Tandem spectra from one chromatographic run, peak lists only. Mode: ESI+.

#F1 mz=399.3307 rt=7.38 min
[113.098 ... 100 | 117.070 ... 75 | 130.913 ... 94 | 151.143 ... 73 | 153.124 ... 81 | 163.116 ... 65 | 183.067 ... 72 | 205.160 ... 69 | 217.102 ... 94 | 262.138 ... 82 | 287.125 ... 68 | 307.150 ... 69 | 352.864 ... 60 | 353.874 ... 99]

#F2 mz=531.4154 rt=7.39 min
[107.965 ... 100 | 192.945 ... 55 | 305.196 ... 56 | 308.896 ... 58 | 311.132 ... 56 | 317.181 ... 44 | 360.879 ... 44 | 369.229 ... 68 | 370.837 ... 50 | 386.201 ... 49 | 395.933 ... 58 | 421.254 ... 42 | 473.267 ... 45 | 489.308 ... 47]

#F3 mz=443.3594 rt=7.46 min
[135.053 ... 76 | 140.982 ... 74 | 207.097 ... 63 | 226.946 ... 63 | 260.953 ... 100 | 277.110 ... 100 | 303.092 ... 69 | 329.090 ... 76 | 332.881 ... 72 | 339.170 ... 82 | 355.215 ... 63 | 371.189 ... 82 | 377.272 ... 74 | 382.128 ... 75]

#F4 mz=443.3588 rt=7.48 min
[109.101 ... 100 | 133.097 ... 83 | 137.057 ... 86 | 203.101 ... 94 | 220.109 ... 84 | 255.125 ... 94 | 267.954 ... 81 | 282.135 ... 77 | 303.154 ... 81 | 308.892 ... 75 | 324.843 ... 81 | 335.850 ... 69 | 341.936 ... 73 | 374.213 ... 78]

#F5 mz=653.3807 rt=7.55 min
[273.172 ... 29 | 297.160 ... 29 | 361.174 ... 27 | 409.183 ... 29 | 443.282 ... 27 | 532.326 ... 31 | 557.308 ... 48 | 558.325 ... 37 | 575.312 ... 100 | 576.317 ... 33 | 591.342 ... 52 | 609.352 ... 72 | 635.321 ... 35 | 636.334 ... 27]

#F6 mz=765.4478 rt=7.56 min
[135.050 ... 13 | 242.935 ... 18 | 309.176 ... 15 | 424.893 ... 18 | 439.185 ... 16 | 447.920 ... 13 | 562.288 ... 13 | 575.302 ... 20 | 593.310 ... 20 | 609.342 ... 15 | 653.342 ... 100 | 654.350 ... 22 | 707.483 ... 14 | 719.716 ... 13]

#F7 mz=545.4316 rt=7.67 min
[158.961 ... 60 | 189.127 ... 59 | 202.994 ... 71 | 274.922 ... 61 | 293.906 ... 55 | 301.850 ... 72 | 307.115 ... 61 | 324.927 ... 85 | 377.234 ... 68 | 382.957 ... 60 | 409.294 ... 77 | 422.857 ... 68 | 485.366 ... 65 | 543.343 ... 100]

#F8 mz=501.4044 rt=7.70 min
[112.992 ... 63 | 116.069 ... 78 | 207.138 ... 53 | 226.947 ... 69 | 236.985 ... 69 | 271.908 ... 71 | 278.878 ... 67 | 279.155 ... 70 | 288.926 ... 82 | 319.109 ... 55 | 339.916 ... 58 | 405.331 ... 54 | 420.026 ... 100 | 451.262 ... 61]

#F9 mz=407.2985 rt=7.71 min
[118.057 ... 63 | 191.069 ... 56 | 230.931 ... 66 | 250.112 ... 60 | 265.098 ... 53 | 266.948 ... 64 | 281.171 ... 100 | 295.154 ... 99 | 296.155 ... 91 | 297.111 ... 51 | 347.264 ... 76 | 391.266 ... 60 | 393.229 ... 54 | 405.226 ... 52]

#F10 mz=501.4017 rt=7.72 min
[90.976 ... 69 | 107.967 ... 66 | 160.004 ... 66 | 171.064 ... 69 | 180.104 ... 66 | 200.926 ... 100 | 226.950 ... 70 | 247.103 ... 75 | 298.083 ... 69 | 301.215 ... 64 | 344.850 ... 63 | 390.833 ... 67 | 420.001 ... 81 | 499.174 ... 72]

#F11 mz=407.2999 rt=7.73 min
[132.987 ... 11 | 149.022 ... 11 | 169.053 ... 11 | 193.058 ... 14 | 224.918 ... 10 | 237.120 ... 10 | 248.943 ... 11 | 281.173 ... 29 | 282.177 ... 12 | 293.176 ... 10 | 294.103 ... 11 | 295.150 ... 100 | 297.164 ... 10 | 351.168 ... 10]

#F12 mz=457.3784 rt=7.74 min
[151.067 ... 71 | 168.934 ... 78 | 193.132 ... 79 | 195.093 ... 57 | 260.931 ... 52 | 266.136 ... 56 | 272.916 ... 60 | 277.150 ... 100 | 295.186 ... 65 | 296.199 ... 52 | 313.201 ... 94 | 331.209 ... 76 | 372.214 ... 56 | 455.323 ... 57]

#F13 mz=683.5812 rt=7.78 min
[158.960 ... 10 | 218.914 ... 10 | 269.137 ... 7 | 299.196 ... 11 | 300.914 ... 10 | 311.187 ... 8 | 330.908 ... 8 | 353.263 ... 100 | 353.948 ... 7 | 354.268 ... 22 | 355.155 ... 7 | 388.154 ... 8 | 415.858 ... 8 | 617.155 ... 7]

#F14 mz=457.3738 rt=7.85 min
[107.082 ... 76 | 111.041 ... 79 | 220.943 ... 88 | 221.117 ... 70 | 249.103 ... 100 | 255.117 ... 76 | 319.177 ... 78 | 369.195 ... 75 | 390.303 ... 67 | 399.259 ... 75 | 402.311 ... 73 | 419.284 ... 82 | 455.219 ... 78 | 455.287 ... 67]

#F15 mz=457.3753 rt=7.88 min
[107.980 ... 97 | 150.144 ... 86 | 190.927 ... 80 | 259.068 ... 100 | 274.919 ... 83 | 325.161 ... 72 | 331.105 ... 74 | 333.180 ... 92 | 390.225 ... 80 | 395.226 ... 72 | 399.291 ... 82 | 426.845 ... 83 | 455.263 ... 94 | 455.309 ... 98]

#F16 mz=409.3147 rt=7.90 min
[135.056 ... 61 | 186.139 ... 52 | 224.907 ... 61 | 235.178 ... 92 | 237.126 ... 58 | 251.115 ... 64 | 282.183 ... 60 | 293.054 ... 55 | 297.159 ... 100 | 299.177 ... 70 | 310.918 ... 65 | 322.210 ... 89 | 349.140 ... 63 | 350.196 ... 67]

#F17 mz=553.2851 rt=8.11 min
[168.146 ... 82 | 169.092 ... 69 | 179.064 ... 89 | 193.086 ... 95 | 212.950 ... 71 | 255.079 ... 80 | 269.106 ... 100 | 309.877 ... 78 | 346.230 ... 97 | 362.227 ... 71 | 369.831 ... 82 | 419.170 ... 72 | 428.248 ... 71 | 489.387 ... 71]

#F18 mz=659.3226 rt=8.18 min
[107.967 ... 66 | 235.868 ... 60 | 237.068 ... 100 | 299.187 ... 75 | 305.245 ... 75 | 309.138 ... 75 | 321.867 ... 81 | 324.905 ... 65 | 366.851 ... 76 | 369.195 ... 97 | 410.818 ... 85 | 520.886 ... 74 | 532.740 ... 84 | 622.756 ... 65]

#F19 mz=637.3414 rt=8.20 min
[124.047 ... 10 | 226.952 ... 35 | 257.145 ... 11 | 288.905 ... 9 | 337.026 ... 9 | 346.867 ... 10 | 364.070 ... 10 | 393.089 ... 15 | 469.110 ... 10 | 525.184 ... 13 | 526.200 ... 16 | 581.241 ... 100 | 582.245 ... 18 | 583.240 ... 11]

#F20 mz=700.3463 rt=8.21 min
[158.963 ... 10 | 177.090 ... 12 | 200.950 ... 9 | 216.917 ... 11 | 270.976 ... 9 | 288.918 ... 10 | 398.881 ... 10 | 399.211 ... 9 | 451.274 ... 9 | 477.245 ... 9 | 641.388 ... 9 | 659.282 ... 100 | 660.292 ... 43 | 675.773 ... 9]

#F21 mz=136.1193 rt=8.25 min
[91.052 ... 17 | 93.065 ... 16 | 94.072 ... 12 | 105.057 ... 12 | 106.066 ... 20 | 107.074 ... 14 | 116.929 ... 14 | 119.076 ... 12 | 120.080 ... 81 | 121.088 ... 100 | 122.094 ... 15 | 132.080 ... 20 | 134.096 ... 25]

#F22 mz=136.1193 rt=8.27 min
[91.052 ... 15 | 93.055 ... 10 | 94.064 ... 10 | 103.057 ... 12 | 106.064 ... 19 | 108.076 ... 12 | 117.075 ... 9 | 118.065 ... 9 | 120.082 ... 41 | 121.089 ... 100 | 122.085 ... 8 | 123.067 ... 9 | 134.096 ... 21]

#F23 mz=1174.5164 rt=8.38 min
[107.965 ... 17 | 226.954 ... 14 | 475.427 ... 10 | 587.231 ... 100 | 588.233 ... 12 | 589.243 ... 12 | 702.866 ... 11 | 777.114 ... 13 | 833.003 ... 14 | 930.699 ... 11 | 932.229 ... 10 | 965.238 ... 14 | 1044.222 ... 11 | 1060.718 ... 9]

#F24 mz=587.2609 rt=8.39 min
[90.917 ... 100 | 209.075 ... 91 | 245.972 ... 63 | 324.884 ... 64 | 367.156 ... 66 | 430.763 ... 64 | 432.881 ... 67 | 435.842 ... 76 | 457.234 ... 80 | 471.199 ... 77 | 483.223 ... 70 | 484.227 ... 64 | 511.222 ... 93 | 544.247 ... 67]

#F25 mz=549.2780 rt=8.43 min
[216.926 ... 65 | 246.906 ... 58 | 263.129 ... 57 | 264.131 ... 59 | 300.887 ... 60 | 343.223 ... 56 | 481.278 ... 58 | 490.228 ... 58 | 492.196 ... 58 | 503.280 ... 59 | 504.256 ... 58 | 505.262 ... 100 | 532.776 ... 63 | 533.236 ... 88]

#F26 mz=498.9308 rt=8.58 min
[116.056 ... 11 | 157.077 ... 12 | 158.964 ... 32 | 177.093 ... 14 | 215.869 ... 10 | 220.937 ... 14 | 223.069 ... 12 | 226.950 ... 100 | 265.144 ... 11 | 338.175 ... 11 | 341.168 ... 11 | 362.932 ... 12 | 385.861 ... 12 | 450.206 ... 11]

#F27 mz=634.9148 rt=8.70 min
[158.960 ... 11 | 216.920 ... 13 | 226.951 ... 100 | 227.953 ... 12 | 243.944 ... 11 | 265.170 ... 16 | 277.175 ... 11 | 308.893 ... 12 | 383.160 ... 14 | 405.342 ... 14 | 437.831 ... 14 | 438.785 ... 11 | 631.443 ... 13 | 633.154 ... 12]

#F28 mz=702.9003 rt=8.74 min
[135.005 ... 14 | 162.933 ... 18 | 200.957 ... 13 | 226.950 ... 100 | 247.094 ... 14 | 294.941 ... 19 | 304.908 ... 14 | 343.097 ... 16 | 362.922 ... 17 | 404.313 ... 16 | 477.806 ... 18 | 487.131 ... 14 | 605.397 ... 17 | 619.175 ... 16]

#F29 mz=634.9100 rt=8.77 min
[158.965 ... 27 | 210.116 ... 18 | 216.926 ... 15 | 226.949 ... 100 | 251.134 ... 13 | 258.974 ... 16 | 275.906 ... 22 | 295.936 ... 13 | 312.155 ... 16 | 364.880 ... 16 | 385.224 ... 14 | 455.781 ... 17 | 590.250 ... 17 | 632.454 ... 13]

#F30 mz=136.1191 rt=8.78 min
[91.049 ... 6 | 94.060 ... 7 | 96.102 ... 9 | 106.064 ... 34 | 107.068 ... 9 | 109.087 ... 7 | 118.066 ... 8 | 118.081 ... 9 | 119.060 ... 9 | 120.082 ... 44 | 120.105 ... 9 | 121.088 ... 100 | 122.093 ... 7 | 134.099 ... 37]

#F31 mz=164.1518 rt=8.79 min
[93.067 ... 20 | 104.056 ... 24 | 106.061 ... 20 | 118.065 ... 17 | 120.081 ... 11 | 121.101 ... 14 | 134.096 ... 100 | 135.103 ... 88 | 136.110 ... 16 | 146.075 ... 16 | 147.085 ... 15 | 148.083 ... 12 | 148.109 ... 18 | 149.115 ... 13]

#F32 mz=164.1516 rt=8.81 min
[91.054 ... 16 | 104.052 ... 14 | 106.061 ... 13 | 108.079 ... 13 | 120.079 ... 72 | 121.087 ... 48 | 134.097 ... 37 | 135.104 ... 100 | 136.103 ... 17 | 146.085 ... 12 | 147.092 ... 18 | 148.114 ... 14 | 149.115 ... 45 | 150.116 ... 12]

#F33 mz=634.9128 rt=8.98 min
[158.964 ... 29 | 164.931 ... 20 | 172.011 ... 17 | 226.951 ... 100 | 259.205 ... 22 | 275.160 ... 13 | 311.231 ... 13 | 335.265 ... 26 | 378.342 ... 13 | 478.378 ... 13 | 511.280 ... 15 | 521.464 ... 18 | 549.434 ... 13 | 619.479 ... 15]

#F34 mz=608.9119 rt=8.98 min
[135.112 ... 17 | 190.171 ... 14 | 200.951 ... 100 | 226.952 ... 30 | 249.072 ... 15 | 270.875 ... 17 | 318.868 ... 14 | 334.256 ... 13 | 423.235 ... 13 | 429.831 ... 16 | 478.809 ... 13 | 487.316 ... 18 | 607.297 ... 14 | 607.366 ... 14]

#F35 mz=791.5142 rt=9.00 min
[135.005 ... 56 | 158.969 ... 52 | 200.961 ... 58 | 226.950 ... 100 | 229.090 ... 69 | 243.939 ... 51 | 263.249 ... 49 | 380.031 ... 49 | 396.889 ... 49 | 447.930 ... 62 | 515.284 ... 49 | 543.497 ... 64 | 584.934 ... 50 | 683.818 ... 62]

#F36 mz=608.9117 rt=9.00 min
[123.114 ... 17 | 158.967 ... 23 | 197.984 ... 21 | 200.950 ... 100 | 226.948 ... 36 | 303.975 ... 17 | 336.936 ... 14 | 424.886 ... 13 | 459.344 ... 14 | 473.381 ... 13 | 547.360 ... 13 | 605.800 ... 16 | 606.393 ... 19 | 606.520 ... 13]

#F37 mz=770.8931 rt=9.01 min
[213.107 ... 16 | 226.952 ... 100 | 249.116 ... 16 | 294.947 ... 19 | 329.247 ... 16 | 362.924 ... 31 | 363.938 ... 15 | 374.026 ... 14 | 408.294 ... 20 | 430.915 ... 25 | 431.852 ... 18 | 432.944 ... 14 | 466.874 ... 16 | 565.158 ... 13]

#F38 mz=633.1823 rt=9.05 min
[135.001 ... 18 | 158.963 ... 57 | 226.951 ... 100 | 227.956 ... 18 | 269.156 ... 15 | 294.850 ... 17 | 329.259 ... 21 | 337.101 ... 13 | 362.937 ... 18 | 371.253 ... 14 | 429.107 ... 16 | 430.927 ... 14 | 626.524 ... 15 | 631.363 ... 17]

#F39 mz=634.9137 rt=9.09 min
[158.965 ... 14 | 160.963 ... 9 | 226.953 ... 100 | 230.055 ... 11 | 277.171 ... 15 | 279.209 ... 12 | 280.901 ... 9 | 294.927 ... 14 | 295.940 ... 9 | 362.932 ... 10 | 407.212 ... 10 | 410.911 ... 12 | 418.291 ... 11 | 633.146 ... 13]

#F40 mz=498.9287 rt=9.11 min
[90.976 ... 28 | 158.963 ... 100 | 197.080 ... 13 | 215.116 ... 18 | 226.951 ... 43 | 227.953 ... 11 | 242.939 ... 16 | 265.971 ... 16 | 277.144 ... 17 | 295.933 ... 14 | 317.867 ... 18 | 342.301 ... 14 | 434.805 ... 12 | 436.229 ... 14]

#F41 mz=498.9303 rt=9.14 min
[90.976 ... 23 | 137.052 ... 17 | 150.127 ... 16 | 158.964 ... 100 | 201.951 ... 16 | 226.955 ... 55 | 294.957 ... 13 | 309.134 ... 14 | 362.848 ... 12 | 376.794 ... 17 | 389.128 ... 12 | 401.309 ... 12 | 483.452 ... 14 | 496.474 ... 12]

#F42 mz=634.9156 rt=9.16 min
[158.963 ... 33 | 226.951 ... 100 | 227.183 ... 8 | 227.957 ... 10 | 277.173 ... 8 | 307.149 ... 8 | 331.223 ... 12 | 353.196 ... 9 | 362.866 ... 8 | 362.921 ... 12 | 398.864 ... 7 | 423.113 ... 8 | 430.839 ... 9 | 633.137 ... 8]

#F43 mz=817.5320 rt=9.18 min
[158.968 ... 72 | 185.046 ... 48 | 226.949 ... 94 | 243.084 ... 58 | 266.971 ... 50 | 294.941 ... 49 | 336.925 ... 50 | 411.196 ... 49 | 515.261 ... 100 | 516.265 ... 50 | 643.703 ... 47 | 666.826 ... 42 | 773.503 ... 48 | 815.533 ... 41]

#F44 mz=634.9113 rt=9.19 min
[122.038 ... 11 | 123.082 ... 10 | 158.962 ... 25 | 226.949 ... 100 | 265.176 ... 11 | 277.179 ... 12 | 295.087 ... 11 | 295.217 ... 10 | 341.244 ... 11 | 360.259 ... 17 | 497.853 ... 11 | 532.862 ... 12 | 541.391 ... 12 | 547.478 ... 11]

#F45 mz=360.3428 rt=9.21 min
[158.964 ... 63 | 226.950 ... 100 | 232.907 ... 30 | 358.099 ... 40 | 358.359 ... 55]

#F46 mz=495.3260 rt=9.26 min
[158.963 ... 100 | 209.047 ... 44 | 226.950 ... 60 | 230.928 ... 45 | 231.140 ... 39 | 237.108 ... 32 | 283.160 ... 41 | 352.921 ... 41 | 382.911 ... 30 | 383.211 ... 36 | 401.067 ... 37 | 413.263 ... 31 | 429.212 ... 45 | 439.182 ... 35]

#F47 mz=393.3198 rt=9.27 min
[109.122 ... 9 | 149.022 ... 100 | 150.031 ... 17 | 158.964 ... 8 | 163.108 ... 14 | 165.046 ... 15 | 226.947 ... 10 | 257.890 ... 12 | 281.174 ... 7 | 373.218 ... 9 | 391.295 ... 12]

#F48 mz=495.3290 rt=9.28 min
[158.962 ... 89 | 167.917 ... 43 | 177.167 ... 44 | 226.951 ... 100 | 234.124 ... 44 | 247.921 ... 64 | 293.197 ... 65 | 301.208 ... 43 | 357.143 ... 61 | 380.862 ... 52 | 421.219 ... 53 | 478.474 ... 44 | 487.465 ... 45 | 493.320 ... 47]

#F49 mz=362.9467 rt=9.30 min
[123.118 ... 68 | 127.069 ... 56 | 158.964 ... 100 | 204.081 ... 62 | 226.956 ... 71 | 295.149 ... 25 | 361.246 ... 54]

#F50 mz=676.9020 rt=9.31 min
[200.951 ... 100 | 226.955 ... 28 | 227.955 ... 14 | 260.890 ... 14 | 270.974 ... 25 | 307.112 ... 14 | 336.927 ... 22 | 336.987 ... 13 | 362.920 ... 14 | 387.183 ... 14 | 393.297 ... 13 | 404.915 ... 22 | 476.281 ... 15 | 675.396 ... 15]

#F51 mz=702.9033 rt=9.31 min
[129.993 ... 12 | 209.142 ... 11 | 226.952 ... 100 | 288.925 ... 9 | 294.939 ... 20 | 362.926 ... 12 | 363.941 ... 9 | 365.145 ... 11 | 385.181 ... 10 | 430.921 ... 9 | 509.161 ... 9 | 519.338 ... 9 | 567.236 ... 9 | 699.457 ... 9]

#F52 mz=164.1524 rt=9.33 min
[105.053 ... 13 | 106.077 ... 9 | 117.055 ... 11 | 118.046 ... 8 | 120.082 ... 20 | 121.108 ... 9 | 122.084 ... 9 | 133.076 ... 7 | 134.096 ... 48 | 134.137 ... 12 | 135.103 ... 100 | 136.106 ... 19 | 148.112 ... 30 | 149.116 ... 16]

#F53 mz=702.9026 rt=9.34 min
[158.968 ... 28 | 226.952 ... 100 | 227.951 ... 13 | 243.938 ... 16 | 249.153 ... 15 | 255.151 ... 13 | 265.007 ... 14 | 294.935 ... 40 | 362.922 ... 50 | 363.921 ... 16 | 388.939 ... 14 | 390.849 ... 17 | 430.920 ... 20 | 498.891 ... 18]

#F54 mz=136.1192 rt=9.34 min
[91.056 ... 5 | 92.048 ... 7 | 94.065 ... 11 | 103.055 ... 3 | 104.048 ... 5 | 106.065 ... 20 | 107.080 ... 3 | 118.063 ... 8 | 120.080 ... 45 | 121.087 ... 100 | 121.114 ... 4 | 122.090 ... 16 | 125.076 ... 4 | 134.096 ... 21]

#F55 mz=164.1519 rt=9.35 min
[95.076 ... 13 | 105.057 ... 10 | 106.065 ... 10 | 107.078 ... 12 | 117.075 ... 12 | 120.082 ... 19 | 121.093 ... 12 | 122.089 ... 13 | 132.077 ... 11 | 134.095 ... 100 | 135.102 ... 62 | 136.110 ... 27 | 146.095 ... 14 | 149.118 ... 11]

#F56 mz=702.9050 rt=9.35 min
[119.086 ... 12 | 129.988 ... 12 | 158.961 ... 14 | 160.967 ... 11 | 226.952 ... 100 | 227.943 ... 12 | 228.951 ... 12 | 294.939 ... 15 | 307.150 ... 11 | 321.103 ... 11 | 362.926 ... 18 | 649.403 ... 10 | 657.466 ... 13 | 700.350 ... 13]

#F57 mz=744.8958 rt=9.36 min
[200.949 ... 36 | 200.983 ... 25 | 226.952 ... 16 | 268.933 ... 17 | 336.926 ... 100 | 387.230 ... 16 | 404.909 ... 27 | 404.998 ... 14 | 448.881 ... 18 | 472.891 ... 15 | 473.921 ... 14 | 677.814 ... 20 | 716.442 ... 14 | 738.790 ... 18]

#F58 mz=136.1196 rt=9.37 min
[91.054 ... 5 | 94.065 ... 5 | 103.061 ... 4 | 106.064 ... 22 | 107.072 ... 6 | 108.084 ... 5 | 115.053 ... 6 | 118.067 ... 6 | 119.064 ... 6 | 120.080 ... 51 | 121.087 ... 100 | 122.092 ... 17 | 134.097 ... 20]

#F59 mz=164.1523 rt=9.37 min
[107.070 ... 12 | 108.083 ... 10 | 120.080 ... 11 | 121.086 ... 11 | 132.077 ... 10 | 134.061 ... 13 | 134.096 ... 63 | 135.103 ... 100 | 136.106 ... 17 | 146.096 ... 11 | 147.085 ... 8 | 148.112 ... 13 | 149.123 ... 23 | 150.120 ... 12]

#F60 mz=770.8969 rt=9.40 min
[184.074 ... 17 | 185.073 ... 16 | 226.949 ... 100 | 227.952 ... 16 | 294.940 ... 27 | 362.926 ... 44 | 381.299 ... 15 | 413.252 ... 17 | 413.279 ... 17 | 430.909 ... 17 | 448.155 ... 14 | 517.352 ... 14 | 624.837 ... 16 | 634.872 ... 15]

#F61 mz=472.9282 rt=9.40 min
[135.000 ... 13 | 158.961 ... 23 | 200.952 ... 100 | 201.951 ... 13 | 202.956 ... 14 | 226.958 ... 12 | 265.964 ... 18 | 270.986 ... 13 | 304.192 ... 13 | 315.054 ... 17 | 336.938 ... 18 | 337.157 ... 14 | 369.397 ... 16 | 471.365 ... 29]

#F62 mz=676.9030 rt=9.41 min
[158.966 ... 20 | 200.952 ... 100 | 201.962 ... 19 | 226.954 ... 61 | 265.973 ... 16 | 270.977 ... 31 | 318.920 ... 15 | 319.204 ... 18 | 336.924 ... 51 | 349.261 ... 16 | 371.044 ... 20 | 463.412 ... 18 | 510.800 ... 16 | 538.422 ... 18]

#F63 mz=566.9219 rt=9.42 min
[124.047 ... 12 | 140.954 ... 11 | 158.964 ... 56 | 200.960 ... 12 | 208.949 ... 12 | 226.952 ... 100 | 227.955 ... 18 | 294.940 ... 21 | 297.846 ... 12 | 356.980 ... 11 | 375.119 ... 10 | 429.170 ... 10 | 452.222 ... 11 | 497.361 ... 10]

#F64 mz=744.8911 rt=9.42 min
[158.963 ... 28 | 200.953 ... 79 | 226.950 ... 68 | 270.979 ... 27 | 298.925 ... 29 | 305.168 ... 26 | 336.926 ... 100 | 388.853 ... 32 | 404.922 ... 37 | 435.364 ... 29 | 469.921 ... 24 | 544.999 ... 28 | 582.927 ... 26 | 659.788 ... 26]

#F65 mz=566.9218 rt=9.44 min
[123.043 ... 8 | 158.963 ... 55 | 223.137 ... 8 | 226.950 ... 100 | 227.949 ... 9 | 254.903 ... 10 | 294.861 ... 8 | 319.162 ... 8 | 325.106 ... 13 | 339.288 ... 9 | 416.878 ... 8 | 447.161 ... 8 | 542.827 ... 8 | 565.389 ... 8]

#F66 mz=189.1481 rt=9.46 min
[106.903 ... 29 | 119.075 ... 18 | 121.090 ... 17 | 128.962 ... 16 | 132.077 ... 23 | 134.096 ... 100 | 135.106 ... 13 | 136.078 ... 15 | 143.063 ... 19 | 146.099 ... 14 | 147.104 ... 14 | 148.112 ... 16 | 149.120 ... 72 | 159.094 ... 15]

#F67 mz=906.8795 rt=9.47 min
[226.954 ... 33 | 362.931 ... 34 | 378.925 ... 11 | 391.258 ... 13 | 430.910 ... 100 | 431.919 ... 11 | 465.218 ... 15 | 498.894 ... 20 | 547.903 ... 13 | 566.904 ... 28 | 567.886 ... 25 | 568.815 ... 15 | 667.783 ... 12 | 687.427 ... 12]

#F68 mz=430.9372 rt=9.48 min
[121.101 ... 13 | 158.963 ... 100 | 159.079 ... 7 | 159.959 ... 11 | 162.941 ... 9 | 194.999 ... 18 | 199.097 ... 16 | 226.951 ... 23 | 296.320 ... 6 | 305.204 ... 9 | 310.919 ... 14 | 311.294 ... 25 | 356.226 ... 18 | 429.311 ... 17]

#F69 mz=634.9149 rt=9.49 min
[158.964 ... 27 | 226.952 ... 100 | 227.953 ... 10 | 248.940 ... 10 | 279.200 ... 10 | 289.156 ... 10 | 294.933 ... 12 | 300.915 ... 12 | 311.192 ... 9 | 427.882 ... 9 | 489.885 ... 9 | 498.839 ... 8 | 564.392 ... 9 | 569.315 ... 8]

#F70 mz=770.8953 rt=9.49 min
[184.072 ... 13 | 213.104 ... 12 | 226.951 ... 100 | 227.955 ... 11 | 294.955 ... 11 | 362.926 ... 30 | 363.937 ... 11 | 364.932 ... 17 | 378.922 ... 15 | 413.262 ... 12 | 430.916 ... 25 | 432.857 ... 11 | 634.879 ... 11 | 768.478 ... 11]

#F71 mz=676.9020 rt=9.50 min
[200.873 ... 23 | 200.951 ... 100 | 201.969 ... 18 | 226.952 ... 42 | 268.943 ... 20 | 320.070 ... 18 | 336.926 ... 67 | 337.115 ... 18 | 339.157 ... 19 | 340.349 ... 19 | 358.841 ... 19 | 362.932 ... 18 | 424.902 ... 27 | 446.902 ... 20]

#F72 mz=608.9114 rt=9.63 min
[135.008 ... 12 | 175.145 ... 8 | 200.953 ... 100 | 201.961 ... 11 | 226.952 ... 31 | 236.135 ... 10 | 242.930 ... 19 | 268.842 ... 8 | 309.178 ... 8 | 311.931 ... 8 | 336.928 ... 21 | 408.886 ... 9 | 564.327 ... 8 | 606.859 ... 9]

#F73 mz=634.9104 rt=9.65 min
[158.963 ... 55 | 159.966 ... 10 | 160.965 ... 11 | 177.085 ... 11 | 193.122 ... 10 | 226.951 ... 100 | 228.968 ... 14 | 238.913 ... 15 | 294.933 ... 14 | 327.313 ... 10 | 429.183 ... 14 | 561.326 ... 10 | 570.856 ... 9 | 574.463 ... 10]

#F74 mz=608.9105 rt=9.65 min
[131.986 ... 13 | 134.996 ... 12 | 162.943 ... 12 | 193.088 ... 12 | 200.951 ... 100 | 207.091 ... 14 | 266.845 ... 11 | 268.932 ... 11 | 268.957 ... 13 | 298.912 ... 12 | 336.936 ... 21 | 391.207 ... 14 | 394.296 ... 11 | 607.239 ... 13]

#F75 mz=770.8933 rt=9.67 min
[158.967 ... 18 | 216.932 ... 12 | 226.950 ... 100 | 228.956 ... 12 | 243.942 ... 13 | 362.923 ... 69 | 363.930 ... 11 | 383.901 ... 11 | 408.297 ... 11 | 413.266 ... 17 | 414.858 ... 14 | 430.909 ... 40 | 451.926 ... 12 | 692.813 ... 12]

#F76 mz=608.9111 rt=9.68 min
[158.969 ... 8 | 200.952 ... 100 | 215.034 ... 7 | 226.952 ... 20 | 252.868 ... 6 | 257.194 ... 7 | 262.900 ... 6 | 265.111 ... 7 | 268.942 ... 6 | 336.926 ... 14 | 341.238 ... 7 | 362.915 ... 8 | 441.307 ... 6 | 605.471 ... 7]

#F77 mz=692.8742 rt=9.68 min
[158.960 ... 16 | 175.036 ... 18 | 200.950 ... 33 | 218.926 ... 24 | 226.950 ... 100 | 336.930 ... 26 | 352.900 ... 31 | 353.919 ... 16 | 430.906 ... 19 | 430.941 ... 16 | 441.248 ... 16 | 501.841 ... 15 | 531.445 ... 16 | 690.431 ... 16]

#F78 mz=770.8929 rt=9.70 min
[158.963 ... 11 | 184.070 ... 12 | 191.915 ... 13 | 226.854 ... 15 | 226.950 ... 100 | 227.160 ... 11 | 227.956 ... 14 | 268.956 ... 13 | 294.944 ... 27 | 362.927 ... 51 | 391.940 ... 13 | 411.880 ... 12 | 430.915 ... 69 | 608.879 ... 13]

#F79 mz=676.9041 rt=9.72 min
[158.960 ... 13 | 200.952 ... 100 | 201.958 ... 14 | 220.133 ... 18 | 226.952 ... 36 | 257.091 ... 14 | 270.987 ... 16 | 276.928 ... 15 | 329.947 ... 16 | 336.925 ... 46 | 337.922 ... 14 | 420.907 ... 17 | 614.494 ... 14 | 665.414 ... 17]

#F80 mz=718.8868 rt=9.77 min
[226.949 ... 100 | 227.955 ... 18 | 242.943 ... 16 | 292.915 ... 15 | 310.937 ... 15 | 361.119 ... 17 | 362.933 ... 26 | 379.920 ... 28 | 380.963 ... 19 | 442.873 ... 16 | 443.929 ... 15 | 447.899 ... 17 | 514.905 ... 16 | 582.887 ... 21]

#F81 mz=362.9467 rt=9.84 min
[90.974 ... 24 | 125.113 ... 30 | 148.110 ... 28 | 158.964 ... 100 | 226.955 ... 45 | 227.952 ... 20 | 230.051 ... 24 | 242.046 ... 32 | 247.210 ... 21 | 273.143 ... 23 | 292.155 ... 20 | 303.145 ... 24 | 344.233 ... 35 | 347.182 ... 19]

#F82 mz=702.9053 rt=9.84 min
[129.991 ... 5 | 135.000 ... 6 | 158.966 ... 25 | 226.952 ... 100 | 244.165 ... 7 | 266.978 ... 8 | 294.942 ... 21 | 362.929 ... 15 | 363.914 ... 11 | 365.062 ... 6 | 366.943 ... 6 | 430.907 ... 13 | 505.414 ... 6 | 577.382 ... 7]

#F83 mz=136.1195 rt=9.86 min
[90.898 ... 6 | 91.058 ... 5 | 94.066 ... 7 | 105.058 ... 10 | 106.064 ... 48 | 107.070 ... 6 | 117.060 ... 9 | 118.063 ... 5 | 119.069 ... 6 | 120.080 ... 58 | 121.089 ... 100 | 122.092 ... 27 | 123.094 ... 7 | 134.094 ... 10]

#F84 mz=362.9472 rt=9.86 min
[90.974 ... 61 | 91.977 ... 33 | 119.080 ... 23 | 158.966 ... 100 | 201.003 ... 21 | 226.965 ... 24 | 230.060 ... 23 | 232.063 ... 24 | 240.056 ... 30 | 242.058 ... 20 | 289.220 ... 36 | 344.234 ... 31 | 347.197 ... 18 | 361.175 ... 17]

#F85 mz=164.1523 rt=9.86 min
[91.054 ... 5 | 107.074 ... 6 | 117.056 ... 6 | 120.079 ... 12 | 120.098 ... 9 | 121.085 ... 9 | 122.088 ... 5 | 134.096 ... 100 | 135.104 ... 87 | 136.106 ... 8 | 147.095 ... 6 | 148.108 ... 22 | 149.121 ... 20 | 150.127 ... 6]

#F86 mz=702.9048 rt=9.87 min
[123.043 ... 11 | 158.963 ... 22 | 166.055 ... 9 | 218.912 ... 10 | 226.950 ... 100 | 227.951 ... 17 | 294.940 ... 22 | 362.927 ... 32 | 419.243 ... 10 | 431.922 ... 15 | 550.814 ... 9 | 569.461 ... 10 | 586.849 ... 9 | 613.785 ... 10]

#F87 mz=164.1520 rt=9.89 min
[94.064 ... 6 | 118.061 ... 15 | 119.069 ... 6 | 120.081 ... 15 | 121.090 ... 19 | 132.081 ... 8 | 133.082 ... 7 | 134.097 ... 35 | 135.104 ... 100 | 136.109 ... 9 | 137.123 ... 6 | 147.093 ... 7 | 148.111 ... 28 | 149.121 ... 22]

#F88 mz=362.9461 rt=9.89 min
[90.977 ... 20 | 102.953 ... 13 | 104.968 ... 20 | 114.093 ... 18 | 122.975 ... 15 | 158.963 ... 100 | 226.954 ... 41 | 229.036 ... 15 | 230.025 ... 20 | 232.057 ... 19 | 240.054 ... 19 | 260.235 ... 17 | 305.166 ... 12 | 361.365 ... 12]

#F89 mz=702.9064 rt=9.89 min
[158.965 ... 17 | 176.038 ... 6 | 226.952 ... 100 | 294.943 ... 22 | 362.926 ... 39 | 364.930 ... 7 | 427.870 ... 6 | 430.912 ... 18 | 475.501 ... 7 | 498.882 ... 6 | 502.877 ... 6 | 522.888 ... 6 | 574.518 ... 6 | 700.595 ... 6]

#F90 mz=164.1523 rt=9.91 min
[93.071 ... 10 | 107.086 ... 15 | 118.059 ... 11 | 120.080 ... 36 | 121.086 ... 10 | 130.043 ... 10 | 130.066 ... 9 | 131.069 ... 10 | 134.096 ... 100 | 135.104 ... 100 | 135.130 ... 11 | 136.105 ... 22 | 148.111 ... 28 | 149.121 ... 39]

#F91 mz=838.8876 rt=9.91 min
[197.973 ... 13 | 226.952 ... 73 | 322.961 ... 11 | 362.923 ... 69 | 366.931 ... 12 | 404.906 ... 12 | 430.913 ... 100 | 431.921 ... 22 | 457.827 ... 16 | 498.892 ... 11 | 502.069 ... 15 | 524.271 ... 12 | 524.814 ... 16 | 566.898 ... 12]

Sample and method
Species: Acropora yongei
Acquired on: maXis
Material: coral tissue extract
Method: C18 UPLC, positive ESI, maXis Q-TOF
Extract: 70% methanol
Dataset: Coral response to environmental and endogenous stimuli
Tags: coral, bleaching, growth, ontogeny
